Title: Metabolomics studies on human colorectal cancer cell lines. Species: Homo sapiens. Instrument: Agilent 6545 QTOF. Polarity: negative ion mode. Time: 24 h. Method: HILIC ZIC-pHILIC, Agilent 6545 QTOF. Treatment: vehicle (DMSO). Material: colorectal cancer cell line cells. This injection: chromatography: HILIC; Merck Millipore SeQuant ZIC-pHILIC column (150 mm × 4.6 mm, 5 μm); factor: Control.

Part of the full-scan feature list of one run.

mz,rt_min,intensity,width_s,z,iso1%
396.887,27.72,2.9e3,17,1,43
242.103,27.73,2.2e3,53,-,-
234.923,27.74,4.5e3,12,-,-
413.098,27.74,3.2e3,63,-,-
257.925,27.74,2.3e3,20,-,-
174.956,27.75,8.0e3,19,-,-
437.088,27.75,2.0e3,18,-,-
412.091,27.76,6.4e3,68,-,-
274.892,27.76,4.7e3,19,-,-
390.890,27.76,3.0e3,17,-,-
306.097,27.76,2.7e3,16,-,-
96.990,27.77,4.0e3,3,-,-
436.109,27.78,4.8e3,6,-,-
426.079,27.78,3.8e3,36,-,-
389.914,27.78,2.3e3,17,-,-
233.038,27.81,2.8e3,83,-,-
128.035,27.81,2.3e3,39,-,-
326.032,27.82,3.1e3,18,-,-
336.918,27.84,4.3e3,47,-,-
414.876,27.84,2.9e3,55,-,-
489.090,27.84,2.3e3,13,-,-
144.060,27.85,2.2e3,61,-,-
603.987,27.85,2.1e3,10,-,-
417.095,27.86,8.0e3,3,-,-
189.031,27.86,3.9e3,76,-,-
335.037,27.86,2.3e3,4,-,-
156.948,27.87,5.6e3,4,-,-
146.040,27.87,3.9e3,285,-,-
293.894,27.87,3.4e3,12,-,-
334.544,27.87,3.1e3,46,-,-
238.128,27.90,7.2e3,78,-,-
306.076,27.91,4.8e3,33,-,-
489.066,27.91,4.1e3,64,-,-
337.899,27.92,2.8e3,49,-,-
188.092,27.93,3.4e3,57,-,-
366.926,27.93,2.3e3,31,-,-
436.108,27.94,4.9e3,16,1,22
474.841,27.94,3.4e3,57,-,-
311.906,27.95,2.4e3,7,-,-
373.082,27.95,2.3e3,74,-,-
